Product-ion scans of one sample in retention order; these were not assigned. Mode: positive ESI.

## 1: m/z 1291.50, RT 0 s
High (>25%):
1255.583; 1273.532
Mid (5-25%):
766.461; 1056.307; 1076.604; 1157.550; 1229.633; 1238.571; 1256.636; 1274.570
Low (<5%):
697.366; 748.375; 1058.643; 1094.640; 1139.545; 1220.593; 1237.594

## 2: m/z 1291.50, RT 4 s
High (>25%):
1255.582; 1273.533
Mid (5-25%):
766.464; 1056.311; 1076.599; 1157.552; 1229.632; 1238.573; 1256.638; 1274.567
Low (<5%):
697.408; 748.376; 1058.682; 1094.640; 1139.544; 1220.593; 1237.595

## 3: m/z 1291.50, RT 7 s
High (>25%):
1255.580; 1273.534
Mid (5-25%):
766.461; 1056.318; 1076.596; 1157.556; 1229.613; 1238.571; 1256.636; 1274.562
Low (<5%):
526.317; 697.364; 748.414; 1058.641; 1094.638; 1139.544; 1237.595

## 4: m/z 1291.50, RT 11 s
High (>25%):
1255.582; 1273.537
Mid (5-25%):
766.459; 1056.318; 1076.599; 1157.554; 1229.608; 1238.572; 1256.637; 1274.565
Low (<5%):
526.318; 697.364; 748.414; 1058.640; 1094.638; 1139.544; 1237.594

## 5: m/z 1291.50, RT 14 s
High (>25%):
1255.580; 1273.548
Mid (5-25%):
766.459; 1056.315; 1076.598; 1157.552; 1229.626; 1238.571; 1256.638
Low (<5%):
697.406; 748.415; 1058.639; 1094.636; 1139.544; 1169.682; 1237.593; 1274.639

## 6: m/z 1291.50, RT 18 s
High (>25%):
1255.580; 1273.549
Mid (5-25%):
766.455; 1056.314; 1076.597; 1157.579; 1229.630; 1238.571; 1256.637
Low (<5%):
697.321; 748.451; 1058.639; 1094.635; 1139.545; 1169.682; 1237.634; 1274.641

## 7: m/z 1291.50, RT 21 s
High (>25%):
1255.578; 1273.548
Mid (5-25%):
766.457; 1056.312; 1076.597; 1157.579; 1229.629; 1238.567; 1256.638
Low (<5%):
697.321; 748.416; 1058.638; 1094.632; 1139.545; 1237.635; 1274.638

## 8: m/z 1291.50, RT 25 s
High (>25%):
1255.578; 1273.549
Mid (5-25%):
766.456; 1056.310; 1076.596; 1157.579; 1229.629; 1238.568; 1256.639
Low (<5%):
697.364; 748.417; 1058.637; 1094.632; 1139.500; 1220.681; 1237.635; 1274.636

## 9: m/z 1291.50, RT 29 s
High (>25%):
1255.581; 1273.548
Mid (5-25%):
766.457; 1056.307; 1076.597; 1157.548; 1229.631; 1238.563; 1256.640
Low (<5%):
697.362; 748.417; 1058.637; 1094.635; 1139.548; 1237.635; 1274.634

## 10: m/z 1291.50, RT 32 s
High (>25%):
1255.580; 1273.547
Mid (5-25%):
766.457; 1056.278; 1076.632; 1157.546; 1229.611; 1238.562; 1256.642; 1274.635
Low (<5%):
697.364; 748.414; 1058.638; 1094.635; 1139.546; 1237.634

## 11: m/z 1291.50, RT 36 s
High (>25%):
1255.579; 1273.546
Mid (5-25%):
766.427; 1056.279; 1076.636; 1157.547; 1229.611; 1238.559; 1256.641; 1274.636
Low (<5%):
697.322; 748.415; 1058.640; 1094.635; 1139.546; 1237.637

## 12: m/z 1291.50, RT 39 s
High (>25%):
1255.579; 1273.548
Mid (5-25%):
748.412; 766.429; 1056.280; 1076.638; 1157.517; 1229.613; 1238.559; 1256.644
Low (<5%):
1058.640; 1094.635; 1139.546; 1237.637; 1274.637

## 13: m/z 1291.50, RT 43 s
High (>25%):
1255.579; 1256.646; 1273.547
Mid (5-25%):
766.428; 1056.278; 1076.637; 1157.514; 1229.633; 1238.556; 1274.633
Low (<5%):
748.377; 1058.638; 1094.634; 1139.546; 1237.594

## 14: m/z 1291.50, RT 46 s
High (>25%):
1255.578; 1256.644; 1273.549
Mid (5-25%):
748.411; 766.425; 1056.275; 1076.635; 1157.547; 1229.634; 1238.557; 1274.632
Low (<5%):
1058.639; 1094.635; 1139.547; 1237.637

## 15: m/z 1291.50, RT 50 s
High (>25%):
1255.580; 1273.546
Mid (5-25%):
748.375; 766.423; 1056.274; 1076.636; 1157.547; 1229.629; 1238.555; 1256.646; 1274.633
Low (<5%):
1058.681; 1094.634; 1139.548; 1237.592

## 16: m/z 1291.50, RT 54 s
High (>25%):
1255.579; 1273.547
Mid (5-25%):
748.410; 766.424; 1056.274; 1076.636; 1157.574; 1229.614; 1238.561; 1256.647; 1274.632
Low (<5%):
1058.682; 1094.633; 1139.550; 1220.681; 1237.595

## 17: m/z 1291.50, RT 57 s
High (>25%):
1255.581; 1273.547
Mid (5-25%):
748.414; 766.455; 1056.268; 1076.639; 1157.575; 1229.613; 1238.559; 1256.647; 1274.632
Low (<5%):
1058.683; 1094.633; 1139.551; 1220.636; 1237.596

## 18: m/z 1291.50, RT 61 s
High (>25%):
1255.583; 1273.547
Mid (5-25%):
748.414; 766.457; 1056.240; 1076.640; 1157.545; 1229.613; 1238.561; 1256.648
Low (<5%):
1058.682; 1094.590; 1139.592; 1237.595; 1274.634

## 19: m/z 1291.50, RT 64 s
High (>25%):
1255.583; 1273.545
Mid (5-25%):
748.413; 766.456; 1056.243; 1076.638; 1157.540; 1229.613; 1238.563; 1256.649; 1274.638
Low (<5%):
1058.682; 1094.634; 1139.592; 1220.593; 1237.597

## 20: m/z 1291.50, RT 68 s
High (>25%):
1255.580; 1273.548
Mid (5-25%):
748.414; 766.456; 1056.273; 1076.638; 1157.511; 1229.626; 1238.566; 1256.649
Low (<5%):
1094.633; 1139.592; 1220.638; 1237.638; 1274.638

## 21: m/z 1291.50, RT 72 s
High (>25%):
1255.578; 1273.548
Mid (5-25%):
748.411; 766.458; 1056.301; 1076.638; 1157.513; 1229.630; 1238.565; 1256.645
Low (<5%):
1094.635; 1139.592; 1220.637; 1237.594; 1274.634

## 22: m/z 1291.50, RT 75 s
High (>25%):
1255.583; 1273.551
Mid (5-25%):
748.409; 766.453; 1056.274; 1076.604; 1157.515; 1229.631; 1238.565; 1256.645; 1274.633
Low (<5%):
1058.681; 1094.634; 1139.592; 1220.635; 1237.596

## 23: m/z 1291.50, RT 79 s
High (>25%):
1255.580; 1273.548
Mid (5-25%):
748.412; 766.456; 1056.305; 1076.635; 1157.511; 1229.631; 1238.568; 1256.648
Low (<5%):
1058.680; 1094.591; 1139.591; 1220.592; 1237.594; 1274.634

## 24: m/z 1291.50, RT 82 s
High (>25%):
1255.580; 1273.548
Mid (5-25%):
748.415; 766.484; 1056.275; 1076.632; 1157.510; 1229.636; 1238.569; 1256.647
Low (<5%):
697.319; 1058.680; 1094.590; 1139.591; 1220.592; 1237.637; 1274.631

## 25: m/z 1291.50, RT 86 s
High (>25%):
1255.579; 1273.547
Mid (5-25%):
748.413; 766.485; 1056.274; 1076.633; 1157.508; 1229.633; 1238.564; 1256.645
Low (<5%):
1058.679; 1094.590; 1220.592; 1237.638; 1274.632

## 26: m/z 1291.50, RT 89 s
High (>25%):
1255.580; 1273.547
Mid (5-25%):
748.446; 766.456; 1056.275; 1076.636; 1157.512; 1229.635; 1238.564; 1256.644; 1274.630
Low (<5%):
1094.634; 1220.592; 1237.638

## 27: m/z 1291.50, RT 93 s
High (>25%):
1255.581; 1273.546
Mid (5-25%):
748.447; 766.457; 1056.276; 1076.636; 1157.510; 1229.631; 1238.564; 1256.643
Low (<5%):
1094.631; 1220.635; 1237.636; 1274.633

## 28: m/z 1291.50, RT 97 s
High (>25%):
1255.572; 1273.544
Mid (5-25%):
748.448; 766.458; 1056.275; 1076.639; 1157.511; 1229.632; 1238.563; 1256.645; 1274.633
Low (<5%):
697.318; 1094.591; 1237.637

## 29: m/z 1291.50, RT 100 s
High (>25%):
1255.579; 1273.544
Mid (5-25%):
748.446; 766.456; 1056.277; 1076.640; 1157.511; 1229.630; 1238.562; 1256.641
Low (<5%):
730.498; 1094.632; 1220.593; 1237.638; 1274.635

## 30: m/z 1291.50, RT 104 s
High (>25%):
1255.567; 1273.542
Mid (5-25%):
748.444; 766.425; 1056.276; 1076.605; 1157.545; 1229.630; 1238.563; 1256.643; 1274.634
Low (<5%):
697.318; 730.499; 1094.591; 1237.638

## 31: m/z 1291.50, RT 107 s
High (>25%):
1255.570; 1256.643; 1273.541
Mid (5-25%):
748.447; 766.429; 1056.277; 1076.605; 1157.515; 1229.608; 1238.562
Low (<5%):
1094.592; 1220.637; 1237.637; 1274.636

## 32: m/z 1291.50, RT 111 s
High (>25%):
1255.571; 1256.642; 1273.541
Mid (5-25%):
748.446; 766.428; 1056.279; 1076.605; 1157.513; 1229.610; 1238.560
Low (<5%):
1094.550; 1220.637; 1237.640; 1274.635

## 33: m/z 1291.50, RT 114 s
High (>25%):
1255.570; 1256.640; 1273.542
Mid (5-25%):
748.445; 766.427; 1056.279; 1076.602; 1157.512; 1229.608; 1238.561
Low (<5%):
1094.547; 1220.636; 1237.639; 1274.638

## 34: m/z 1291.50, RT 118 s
High (>25%):
1255.569; 1273.543
Mid (5-25%):
748.448; 766.430; 1056.284; 1076.599; 1157.514; 1229.624; 1238.560; 1256.643
Low (<5%):
1094.547; 1220.679; 1237.638; 1274.641

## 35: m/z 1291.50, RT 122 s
High (>25%):
1255.570; 1273.534
Mid (5-25%):
748.446; 766.428; 1056.284; 1076.599; 1157.515; 1229.621; 1238.557; 1256.643; 1274.573
Low (<5%):
1094.548; 1220.679; 1237.638

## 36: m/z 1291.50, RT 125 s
High (>25%):
1255.567; 1273.542
Mid (5-25%):
748.444; 766.427; 1056.281; 1076.596; 1157.547; 1229.620; 1238.558; 1256.642
Low (<5%):
1058.592; 1094.547; 1220.679; 1237.682; 1274.639

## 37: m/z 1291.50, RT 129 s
High (>25%):
1255.568; 1273.530
Mid (5-25%):
748.446; 766.427; 1056.280; 1076.596; 1157.547; 1229.618; 1238.564; 1256.642; 1274.568
Low (<5%):
1058.591; 1094.546; 1220.678; 1237.683

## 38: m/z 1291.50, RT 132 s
High (>25%):
1255.566; 1273.529
Mid (5-25%):
748.443; 766.428; 1056.281; 1076.596; 1157.551; 1229.602; 1238.564; 1256.640; 1274.574
Low (<5%):
1094.501; 1237.682

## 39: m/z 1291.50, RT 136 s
High (>25%):
1255.567; 1273.530
Mid (5-25%):
748.445; 766.426; 1056.278; 1076.597; 1157.547; 1229.622; 1238.565; 1256.642; 1274.569
Low (<5%):
697.364; 714.408; 1058.591; 1094.590

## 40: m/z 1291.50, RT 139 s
High (>25%):
1255.569; 1273.530
Mid (5-25%):
748.445; 766.454; 1056.282; 1076.599; 1157.547; 1229.619; 1238.563; 1256.645
Low (<5%):
697.320; 714.407; 1058.591; 1094.591; 1220.594; 1237.637; 1274.587

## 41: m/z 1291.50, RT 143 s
High (>25%):
1255.571; 1273.529
Mid (5-25%):
748.447; 766.453; 1056.282; 1076.598; 1157.547; 1229.602; 1238.568; 1256.645
Low (<5%):
697.320; 714.408; 1058.591; 1094.551; 1220.635; 1237.637; 1274.585

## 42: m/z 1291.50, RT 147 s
High (>25%):
1255.578; 1273.540
Mid (5-25%):
748.447; 766.452; 1056.279; 1076.599; 1157.546; 1229.604; 1238.567; 1256.645
Low (<5%):
1058.591; 1094.590; 1139.591; 1220.594; 1237.592; 1274.642

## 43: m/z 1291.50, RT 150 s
High (>25%):
1255.568; 1273.531
Mid (5-25%):
748.446; 766.453; 1056.279; 1076.633; 1157.545; 1229.605; 1238.568; 1256.642
Low (<5%):
1058.590; 1094.589; 1220.636; 1237.637; 1274.580

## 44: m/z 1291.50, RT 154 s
High (>25%):
1255.567; 1273.531
Mid (5-25%):
748.447; 766.452; 1056.276; 1076.604; 1157.542; 1229.604; 1238.565; 1256.642
Low (<5%):
1058.590; 1094.590; 1220.593; 1237.639; 1274.577

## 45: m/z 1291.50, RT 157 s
High (>25%):
1255.566; 1273.531
Mid (5-25%):
748.448; 766.454; 1056.276; 1076.603; 1157.542; 1229.605; 1238.560; 1256.641
Low (<5%):
697.322; 1058.590; 1094.590; 1220.634; 1237.679; 1274.576

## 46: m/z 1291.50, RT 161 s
High (>25%):
1255.567; 1273.542
Mid (5-25%):
748.451; 766.453; 1056.275; 1076.602; 1157.543; 1229.603; 1238.561; 1256.643
Low (<5%):
697.321; 1058.590; 1094.592; 1220.634; 1237.679; 1274.674

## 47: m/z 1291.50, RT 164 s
High (>25%):
1255.565; 1273.542
Mid (5-25%):
748.453; 766.453; 1056.274; 1076.604; 1157.542; 1229.603; 1238.565; 1256.641
Low (<5%):
697.363; 1058.590; 1094.591; 1220.635; 1237.682; 1274.676

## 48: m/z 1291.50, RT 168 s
High (>25%):
1255.564; 1273.542
Mid (5-25%):
748.453; 766.449; 1056.277; 1076.603; 1157.541; 1229.601; 1238.565; 1256.640
Low (<5%):
697.405; 1058.590; 1094.550; 1220.634; 1237.679; 1274.675

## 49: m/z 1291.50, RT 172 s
High (>25%):
1255.568; 1273.541
Mid (5-25%):
748.451; 766.416; 1056.275; 1076.601; 1157.539; 1229.603; 1238.563; 1256.640
Low (<5%):
697.364; 1058.590; 1094.550; 1220.634; 1237.680; 1274.675

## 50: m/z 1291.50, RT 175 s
High (>25%):
1255.566; 1273.540
Mid (5-25%):
748.450; 766.420; 1056.274; 1076.602; 1157.539; 1229.601; 1238.565; 1256.637
Low (<5%):
697.365; 1058.590; 1094.550; 1220.634; 1237.681; 1274.679

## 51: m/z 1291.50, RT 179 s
High (>25%):
1255.566; 1273.539
Mid (5-25%):
748.455; 766.452; 1056.275; 1076.602; 1157.538; 1229.604; 1238.565; 1256.640
Low (<5%):
697.364; 1058.590; 1094.591; 1220.635; 1237.681; 1274.680

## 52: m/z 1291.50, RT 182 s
High (>25%):
1255.568; 1273.532
Mid (5-25%):
766.449; 1056.277; 1076.605; 1157.540; 1229.605; 1238.565; 1256.642
Low (<5%):
697.362; 748.454; 1058.590; 1094.590; 1220.635; 1237.638; 1274.683

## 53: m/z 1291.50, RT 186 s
High (>25%):
1255.570; 1273.530
Mid (5-25%):
748.452; 766.451; 1056.278; 1076.605; 1157.542; 1229.604; 1238.567; 1256.641
Low (<5%):
697.362; 1058.591; 1094.590; 1220.635; 1237.636; 1274.586

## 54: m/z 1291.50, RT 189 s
High (>25%):
1255.569; 1273.539
Mid (5-25%):
748.451; 766.448; 1056.278; 1076.603; 1157.509; 1229.607; 1238.567; 1256.643
Low (<5%):
697.362; 1058.591; 1094.589; 1220.636; 1237.636; 1274.678

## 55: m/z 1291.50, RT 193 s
High (>25%):
1255.572; 1273.542
Mid (5-25%):
748.452; 766.422; 1076.600; 1157.539; 1229.608; 1238.569; 1256.639
Low (<5%):
697.362; 1056.279; 1094.590; 1220.636; 1237.634; 1274.678

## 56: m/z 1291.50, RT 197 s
High (>25%):
1255.569; 1273.542
Mid (5-25%):
748.449; 766.418; 1056.276; 1076.603; 1157.508; 1229.608; 1238.573; 1256.635
Low (<5%):
697.362; 1094.589; 1220.637; 1237.634; 1274.676

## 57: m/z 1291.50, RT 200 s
High (>25%):
1255.579; 1273.541
Mid (5-25%):
748.446; 766.420; 1056.280; 1076.604; 1157.510; 1229.608; 1238.572; 1256.637
Low (<5%):
697.321; 1094.591; 1220.681; 1237.633; 1274.675

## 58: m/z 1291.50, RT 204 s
High (>25%):
1255.578; 1273.538
Mid (5-25%):
748.447; 766.452; 1056.277; 1076.605; 1157.512; 1229.606; 1238.574; 1256.635
Low (<5%):
697.321; 1058.591; 1094.633; 1220.637; 1237.631; 1274.675

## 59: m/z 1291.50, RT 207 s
High (>25%):
1255.578; 1256.636; 1273.539
Mid (5-25%):
748.446; 766.453; 1056.278; 1076.603; 1157.541; 1229.604; 1238.573
Low (<5%):
697.321; 1058.592; 1094.593; 1237.633; 1274.638

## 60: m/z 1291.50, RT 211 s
High (>25%):
1255.576; 1256.637; 1273.542
Mid (5-25%):
748.449; 766.454; 1056.278; 1076.635; 1157.546; 1229.603; 1238.572
Low (<5%):
697.321; 1058.592; 1094.594; 1237.631; 1274.674

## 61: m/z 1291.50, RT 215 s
High (>25%):
1255.577; 1273.541
Mid (5-25%):
748.448; 766.454; 1056.311; 1076.634; 1157.547; 1229.606; 1238.572; 1256.637
Low (<5%):
697.320; 1058.591; 1094.594; 1237.632; 1274.673

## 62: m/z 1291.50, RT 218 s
High (>25%):
1255.578; 1273.542
Mid (5-25%):
766.426; 1056.313; 1076.631; 1157.549; 1229.608; 1238.571; 1256.636; 1274.638
Low (<5%):
697.320; 748.412; 1058.591; 1094.634; 1237.633

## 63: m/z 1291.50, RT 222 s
High (>25%):
1255.575; 1273.540
Mid (5-25%):
748.446; 766.454; 1056.281; 1076.632; 1157.549; 1229.609; 1238.571; 1256.636; 1274.636
Low (<5%):
697.320; 1094.636; 1237.632

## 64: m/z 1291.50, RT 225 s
High (>25%):
1255.564; 1273.542
Mid (5-25%):
748.447; 766.455; 1056.282; 1076.633; 1157.549; 1229.626; 1238.576; 1256.638; 1274.634
Low (<5%):
697.320; 1094.637; 1237.590

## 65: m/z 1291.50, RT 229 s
High (>25%):
1255.562; 1273.542
Mid (5-25%):
766.456; 1056.282; 1076.600; 1157.550; 1229.630; 1238.578; 1256.638; 1274.635
Low (<5%):
697.320; 748.409; 1094.637; 1237.590

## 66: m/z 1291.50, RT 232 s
High (>25%):
1255.564; 1273.542
Mid (5-25%):
766.425; 1056.282; 1076.598; 1157.548; 1229.630; 1238.577; 1256.641; 1274.638
Low (<5%):
697.319; 748.410; 1094.593; 1237.590

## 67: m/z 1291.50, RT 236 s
High (>25%):
1255.573; 1273.532
Mid (5-25%):
748.447; 766.453; 1056.283; 1076.630; 1157.549; 1229.626; 1238.578; 1256.642; 1274.563
Low (<5%):
697.320; 1094.592; 1237.591

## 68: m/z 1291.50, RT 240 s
High (>25%):
1255.573; 1273.541
Mid (5-25%):
748.446; 766.452; 1056.281; 1076.630; 1157.549; 1229.625; 1238.573; 1256.644; 1274.637
Low (<5%):
697.318; 1094.593; 1237.591

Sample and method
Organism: Ralstonia solanacearum
Acquired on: LTQ FT
Study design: Interactions between the fungus Aspergillus flavus and two Ralstonia solanacearum strains, grown alone or side-by-side on medium, were profiled by mass spectrometry. The design compares co-cultures with monocultures and medium controls under two extraction solvents.
Treatment: monoculture (grown alone)
Strain: GMI1000
Extract: DMF:water:TFA
Study: Peanut Pathogen Interactions
Keywords: Peanuts, Interactions
